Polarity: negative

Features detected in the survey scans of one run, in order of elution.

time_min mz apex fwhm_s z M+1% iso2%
0.32 118.997 1.3e1 5 - - -
0.33 156.893 5.1e0 4 - - -
0.34 440.822 5.1e0 4 - - -
0.34 205.919 4.1e0 5 - - -
0.35 159.897 8.1e0 5 - - -
0.35 147.893 4.1e0 4 - - -
0.36 162.898 1.3e1 5 - - -
0.36 146.902 5.1e0 5 - - -
0.37 262.870 1.0e1 3 - - -
0.38 190.928 2.3e1 8 - - -
0.40 176.857 6.1e0 4 - - -
0.41 145.937 9.1e0 5 - - -
0.41 161.893 6.1e0 2 - - -
0.41 116.933 1.6e1 4 - - -
0.41 135.916 2.0e0 6 - - -
0.41 401.812 2.0e0 4 - - -
0.42 118.994 1.2e1 6 - - -
0.42 219.877 3.0e0 6 - - -
0.44 183.908 6.1e0 6 - - -
0.45 105.937 5.7e0 4 - - -
0.45 387.775 3.0e0 4 - - -
0.46 160.902 1.2e1 6 - - -
0.46 467.749 2.0e0 5 - - -
0.47 158.896 6.6e0 3 - - -
0.48 173.875 1.7e1 18 - - -
0.48 103.927 1.0e1 8 - - -
0.48 172.885 8.1e0 2 - - -
0.48 171.871 2.0e0 5 - - -
0.50 162.896 1.4e1 3 - - -
0.50 218.879 1.3e1 4 - - -
0.50 118.999 1.1e1 3 - - -
0.50 151.922 4.4e0 6 - - -
0.50 278.851 4.1e0 7 - - -
0.50 144.948 2.0e0 5 - - -
0.51 145.939 1.2e1 3 - - -
0.52 146.890 4.0e0 6 - - -
0.52 205.903 3.0e0 4 - - -
0.52 144.908 2.0e0 4 - - -
0.53 206.975 3.1e1 7 - - -
0.53 178.852 4.1e0 4 - - -
0.54 152.907 7.1e0 5 - - -
0.54 105.941 5.1e0 4 - - -
0.57 142.952 3.0e0 3 - - -
0.59 187.883 3.0e0 4 - - -
0.60 190.932 2.3e1 14 - - -
0.60 180.908 8.7e0 5 - - -
0.60 456.759 4.1e0 5 - - -
0.63 653.671 2.0e0 4 - - -
0.63 172.874 2.0e0 4 - - -
0.63 146.940 2.3e1 9 - - -
0.63 262.873 1.2e1 3 - - -
0.63 114.960 3.0e0 4 - - -
0.64 160.892 9.1e0 4 - - -
0.64 129.881 4.1e0 4 - - -
0.65 103.920 1.6e1 3 - - -
0.66 134.989 2.6e1 3 - - -
0.66 210.951 1.1e1 3 - - -
0.66 134.866 5.1e0 4 - - -
0.67 102.951 2.8e1 6 - - -
0.67 118.996 1.6e1 3 - - -
0.67 176.845 3.0e0 2 - - -
0.71 118.970 4.4e1 5 - - -
0.72 1364.690 5.2e1 3 - - -
0.72 1087.796 5.0e1 3 - - -
0.72 442.900 4.6e1 3 - - -
0.72 1248.724 4.4e1 3 - - -
0.72 557.870 4.1e1 3 - - -
0.72 1266.696 3.6e1 3 - - -
0.72 895.779 3.5e1 2 - - -
0.72 1203.772 3.3e1 2 - - -
0.72 541.881 3.1e1 3 - - -
0.72 1450.697 2.9e1 2 - - -
0.72 1153.710 2.6e1 3 - - -
0.72 849.824 2.3e1 3 - - -
0.72 787.784 2.2e1 4 - - -
0.73 1233.750 5.7e1 3 - - -
0.73 228.972 5.7e1 4 - - -
0.73 558.867 5.5e1 4 - - -
0.73 1089.797 5.2e1 3 - - -
0.73 1349.714 4.7e1 3 - - -
0.73 1331.727 3.7e1 2 - - -
0.73 922.757 3.6e1 3 - - -
0.73 1151.715 3.6e1 3 - - -
0.73 1576.677 3.1e1 3 - - -
0.73 1264.688 3.1e1 3 - - -
0.73 1382.676 2.9e1 3 - - -
0.73 552.845 2.4e1 3 - - -
0.74 549.849 5.4e1 4 - - -
0.74 550.852 4.5e1 4 - - -
0.86 307.020 1.6e1 4 - - -
0.87 128.035 5.8e1 3 - - -
0.87 124.986 4.3e1 4 - - -
0.90 209.948 1.4e1 3 - - -
0.90 261.078 5.2e1 5 - - -
0.90 135.032 3.2e1 3 - - -
0.92 738.936 5.8e1 5 - - -
0.92 360.723 5.2e1 3 - - -
0.93 195.909 4.2e1 6 - - -
0.93 103.921 2.5e1 8 - - -
0.94 261.073 5.0e1 4 - - -
0.94 650.190 3.0e1 3 - - -
0.94 149.915 2.3e1 4 - - -
0.95 914.083 5.7e1 2 - - -
0.95 493.001 5.4e1 3 - - -
0.95 146.046 4.9e1 4 - - -
0.95 588.080 3.9e1 3 - - -
0.95 394.953 2.8e1 9 - - -
0.96 457.015 3.9e1 5 - - -
0.96 788.998 3.1e1 4 - - -
0.96 226.808 2.9e1 6 - - -
0.96 177.034 2.5e1 4 - - -
0.96 146.050 4.7e1 4 - - -
0.96 129.023 3.0e1 5 - - -
0.96 617.965 2.7e1 4 - - -
0.97 211.903 2.6e1 8 - - -
0.98 362.723 5.1e1 8 - - -
0.98 165.910 4.2e1 5 - - -
0.98 705.996 2.2e1 3 - - -
0.99 360.719 5.3e1 4 - - -
0.99 259.029 4.4e1 5 - - -
0.99 700.969 3.7e1 5 - - -
0.99 748.894 3.0e1 4 - - -
1.00 763.871 1.3e1 3 - - -
1.01 536.042 1.6e1 5 - - -
1.01 371.796 1.3e1 5 - - -
1.01 383.778 2.2e1 5 - - -
1.01 226.813 2.2e1 6 - - -
1.01 614.950 2.0e1 5 - - -
1.01 213.877 1.3e1 4 - - -
1.02 549.063 2.4e1 5 - - -
1.03 342.119 3.6e1 4 - - -
1.03 322.869 2.2e1 9 - - -
1.03 135.031 1.6e1 5 - - -
1.04 143.002 5.6e1 8 - - -
1.04 323.033 4.5e1 6 - - -
1.04 346.821 1.2e1 5 - - -
1.04 116.008 1.1e1 5 - - -
1.05 535.033 5.3e1 5 - - -
1.05 286.809 4.0e1 8 - - -
1.05 195.812 1.2e1 4 - - -
1.05 276.990 1.1e1 4 - - -
1.05 101.026 1.1e1 3 - - -
1.06 438.053 2.2e1 6 - - -
1.06 308.799 1.2e1 6 - - -
1.06 422.730 1.2e1 3 - - -
1.07 323.895 3.5e1 6 - - -
1.07 491.997 3.3e1 4 - - -
1.07 248.852 2.9e1 8 - - -
1.07 561.001 7.1e0 4 - - -
1.07 173.015 2.5e1 5 - - -
1.07 134.868 1.4e1 8 - - -
1.08 247.843 3.9e1 6 - - -
1.08 145.018 1.5e1 6 - - -
1.08 145.067 7.1e0 7 - - -
1.08 268.779 6.1e0 5 - - -
1.09 152.902 2.9e1 4 - - -
1.09 149.046 1.1e1 3 - - -
1.09 588.083 6.1e0 5 - - -
1.10 617.967 2.8e1 5 - - -
1.10 132.873 1.3e1 6 - - -
1.11 384.789 9.1e0 2 - - -
1.12 168.896 1.6e1 4 - - -
1.12 167.889 1.3e1 6 - - -
1.13 186.874 7.1e0 3 - - -
1.15 601.141 2.2e1 4 - - -
1.16 503.165 4.9e1 5 - - -
1.16 646.804 6.1e0 4 - - -
1.17 592.881 1.1e1 5 - - -
1.17 577.927 1.1e1 5 - - -
1.17 103.922 1.0e1 5 - - -
1.18 308.079 2.6e1 2 - - -
1.18 248.844 1.2e1 3 - - -
1.18 459.942 8.3e0 6 - - -
1.18 536.036 8.1e0 3 - - -
1.18 457.966 2.9e1 9 - - -
1.18 456.967 2.1e1 5 - - -
1.19 323.903 2.8e1 7 - - -
1.19 355.004 1.0e1 4 - - -
1.20 338.071 1.9e1 5 - - -
1.20 116.009 1.3e1 6 - - -
1.21 535.026 2.5e1 4 - - -
1.21 456.951 2.2e1 5 - - -
1.21 442.004 1.9e1 8 - - -
1.21 210.092 1.7e1 4 - - -
1.21 392.010 1.1e1 4 - - -
1.22 307.082 3.9e1 8 - - -
1.22 389.007 1.3e1 4 - - -
1.22 289.945 1.1e1 7 - - -
1.22 168.896 8.1e0 6 - - -
1.22 158.946 7.1e0 5 - - -
1.22 189.009 7.1e0 3 - - -
1.23 325.905 3.1e1 4 - - -
1.23 176.030 2.5e1 3 - - -
1.23 340.926 2.3e1 3 - - -
1.23 111.012 1.2e1 5 - - -
1.23 522.051 8.1e0 4 - - -
1.23 381.989 8.1e0 5 - - -
1.23 354.063 8.1e0 5 - - -
1.23 164.893 6.1e0 4 - - -
1.23 417.956 3.0e1 6 - - -
1.23 112.990 2.2e1 17 - - -
1.23 143.044 1.9e1 7 - - -
1.23 177.034 1.5e1 7 - - -
1.23 116.931 1.4e1 17 - - -
1.23 230.959 1.4e1 4 - - -
1.24 401.960 5.6e1 6 - - -
1.24 323.028 2.0e1 5 - - -
1.24 617.974 1.7e1 10 1 58 -
1.24 129.019 1.3e1 5 - - -
1.24 511.895 9.1e0 6 - - -
1.25 643.172 5.8e1 9 - - -
1.26 272.932 7.6e0 5 - - -
1.27 354.066 1.4e1 2 - - -
1.27 646.798 8.1e0 3 - - -
1.28 137.011 4.4e1 36 - - -
1.28 341.112 2.5e1 9 - - -
1.29 286.800 7.1e0 6 - - -
1.30 151.905 8.4e0 5 - - -
1.31 741.137 1.4e1 3 - - -
1.31 200.948 7.2e0 4 - - -
1.32 643.184 4.7e1 4 - - -
1.32 179.052 2.0e1 10 - - -
1.32 145.064 9.1e0 3 - - -
1.33 254.084 4.1e1 6 - - -
1.33 101.028 7.1e0 9 - - -
1.34 360.994 1.8e1 6 - - -
1.34 338.077 5.2e1 3 - - -
1.34 128.037 3.1e1 7 - - -
1.35 143.048 3.5e1 4 - - -
1.35 187.982 1.1e1 3 - - -
1.36 144.960 1.9e1 4 - - -
1.36 143.001 1.4e1 4 - - -
1.36 618.963 1.0e1 6 - - -
1.37 230.962 2.3e1 4 - - -
1.37 103.924 1.2e1 8 - - -
1.37 102.955 7.1e0 6 - - -
1.38 167.022 3.2e1 5 - - -
1.38 323.029 1.1e1 5 - - -
1.38 162.898 1.0e1 5 - - -
1.39 116.929 1.1e1 6 - - -
1.39 592.881 7.1e0 3 - - -
1.39 657.870 3.0e0 3 - - -
1.40 653.118 1.1e1 2 - - -
1.40 604.057 8.1e0 3 - - -
1.40 429.008 5.1e0 3 - - -
1.40 438.044 2.1e1 6 - - -
1.40 426.026 1.1e1 4 - - -
1.41 361.000 5.3e1 6 - - -
1.42 457.972 5.5e1 4 - - -
1.42 765.052 2.2e1 6 - - -
1.42 145.061 1.1e1 3 - - -
1.42 603.011 1.0e1 4 - - -
1.43 801.987 2.8e1 3 - - -
1.43 152.901 1.5e1 3 - - -
1.43 153.067 1.2e1 5 - - -
1.44 418.002 2.3e1 7 - - -
1.44 698.075 1.4e1 8 - - -
1.44 818.965 1.3e1 6 - - -
1.44 129.043 9.3e0 5 - - -
1.44 636.140 9.1e0 3 - - -
1.44 185.055 9.0e0 5 - - -
1.45 328.059 5.1e1 5 - - -
1.45 346.041 4.5e1 5 - - -
1.45 345.046 3.5e1 7 - - -
1.45 1012.102 1.8e1 3 - - -
1.45 749.097 1.6e1 5 - - -
1.45 840.976 8.1e0 7 - - -
1.45 160.010 5.3e1 6 - - -
1.45 362.000 3.5e1 9 - - -
1.45 177.036 2.7e1 7 - - -
1.45 358.011 2.7e1 5 - - -
1.45 664.087 2.3e1 5 - - -
1.45 787.040 1.9e1 6 - - -
1.45 675.084 1.5e1 4 1 47 -
1.46 315.005 5.5e1 9 - - -
1.46 354.065 4.2e1 8 - - -
1.46 689.075 3.6e1 4 - - -
1.46 456.958 3.1e1 7 - - -
1.46 635.133 2.7e1 3 - - -
1.46 356.999 2.5e1 6 - - -
1.46 707.039 2.4e1 4 - - -
1.46 135.058 2.2e1 6 - - -
1.46 1011.120 2.1e1 4 - - -
1.46 146.048 2.1e1 7 - - -
1.46 699.077 1.6e1 5 - - -
1.46 364.000 1.1e1 3 - - -
1.46 663.099 1.0e1 4 - - -
1.47 404.047 4.9e1 5 - - -
1.47 720.013 2.0e1 5 - - -
1.47 358.002 1.9e1 6 - - -
1.47 1120.091 6.1e0 4 - - -
1.48 346.034 3.2e1 6 - - -
1.48 355.001 3.2e1 5 - - -
1.48 801.997 2.5e1 4 - - -
1.48 721.015 2.0e1 5 - - -
1.48 412.921 8.8e0 6 - - -
1.48 103.916 5.8e0 7 - - -
1.49 230.959 5.3e1 6 - - -
1.49 803.002 2.6e1 2 - - -
1.49 1023.107 1.5e1 5 - - -
1.49 167.050 1.5e1 6 - - -
1.49 112.985 5.1e0 3 - - -
1.50 166.101 1.2e1 5 - - -
1.51 183.017 1.5e1 8 - - -
1.51 428.007 1.4e1 4 - - -
1.51 418.012 1.3e1 5 - - -
1.51 397.948 1.1e1 3 - - -
1.51 162.894 7.1e0 4 - - -
1.51 145.071 4.8e0 5 - - -
1.51 761.060 7.1e0 4 - - -
1.52 799.009 7.1e0 3 - - -
1.54 152.901 2.5e1 4 - - -
1.55 620.020 9.1e0 5 - - -
1.55 159.899 7.0e0 6 - - -
1.55 455.967 6.1e0 4 - - -
1.55 915.257 4.1e0 4 - - -
1.56 617.942 1.0e1 8 - - -
1.56 273.079 6.1e0 4 - - -
1.57 143.006 5.1e0 5 - - -
1.58 345.911 4.6e0 3 - - -
1.59 145.930 8.1e0 5 - - -
1.60 534.970 2.9e1 4 - - -
1.60 103.921 1.5e1 8 - - -
1.60 143.000 1.1e1 7 - - -
1.60 149.914 9.1e0 4 - - -
1.61 156.901 9.1e0 4 - - -
1.61 437.788 7.1e0 5 - - -
1.61 439.357 7.1e0 5 - - -
1.62 372.046 3.9e1 6 - - -
1.62 102.950 1.8e1 10 - - -
1.62 116.933 1.3e1 7 - - -
1.62 104.929 5.1e0 5 - - -
1.63 358.029 1.0e1 4 - - -
1.63 573.931 9.1e0 6 - - -
1.63 911.058 8.1e0 5 - - -
1.64 913.262 1.0e1 2 - - -
1.64 344.025 5.1e0 4 - - -
1.65 565.048 4.5e1 10 - - -
1.66 146.943 9.1e0 7 - - -
1.67 116.928 1.6e1 13 - - -
1.67 206.979 5.1e0 3 - - -
1.67 520.803 3.0e0 5 - - -
1.68 611.147 4.4e1 10 - - -
1.68 103.922 8.1e0 2 - - -
1.68 151.891 7.8e0 2 - - -
1.71 162.897 1.0e1 6 - - -
1.71 357.877 5.3e0 4 - - -
1.71 127.960 5.1e0 4 - - -
1.72 418.010 4.4e1 7 - - -
1.72 115.005 2.3e1 6 - - -
1.73 126.950 2.1e1 7 - - -
1.74 611.138 5.1e1 4 - - -
1.75 540.072 1.3e1 6 - - -
1.75 146.938 5.1e0 5 - - -
1.75 214.934 5.1e0 4 - - -
1.77 632.170 2.1e1 4 - - -
1.77 134.991 1.1e1 5 - - -
1.78 631.180 4.9e1 4 - - -
1.78 1046.309 2.1e1 3 - - -
1.78 618.959 5.1e0 4 - - -
1.78 146.053 4.1e0 4 - - -
1.79 173.873 5.1e0 4 - - -
1.80 358.991 1.6e1 5 - - -
1.80 380.061 6.1e0 4 - - -
1.80 102.058 4.1e0 4 - - -
1.81 188.068 9.9e0 4 - - -
1.82 1177.331 8.1e0 4 - - -
1.84 1207.354 1.5e1 4 - - -
1.84 337.022 7.7e0 4 - - -
1.84 120.995 1.8e1 4 - - -
1.84 469.106 8.1e0 4 - - -
1.84 143.870 5.1e0 4 - - -
1.85 309.119 1.9e1 5 - - -
1.85 168.885 4.1e0 3 - - -
1.85 104.932 4.1e0 6 - - -
1.86 352.015 4.6e1 5 - - -
1.86 369.006 9.1e0 4 - - -
1.87 308.021 1.4e1 4 - - -
1.87 105.935 5.1e0 4 - - -
1.88 119.054 8.5e0 4 - - -
1.89 709.100 2.2e1 5 - - -
1.89 762.017 1.3e1 4 - - -
1.89 180.069 5.7e1 4 - - -
1.89 649.105 5.5e1 4 - - -
1.89 635.111 2.8e1 5 - - -
1.89 895.268 2.4e1 5 - - -
1.90 631.178 5.6e1 5 - - -
1.90 150.047 1.9e1 3 - - -
1.90 702.015 1.0e1 5 - - -
1.92 326.113 5.6e1 3 - - -
1.93 451.064 3.3e1 3 - - -
1.93 406.064 1.5e1 5 - - -
1.94 100.045 1.1e1 6 - - -
1.94 178.056 2.4e1 5 - - -
1.94 116.929 1.6e1 11 - - -
1.95 174.881 5.3e0 4 - - -
1.96 116.932 1.4e1 7 - - -
1.96 103.925 1.2e1 5 - - -
1.96 341.119 1.1e1 3 - - -
1.96 179.053 6.7e0 3 - - -
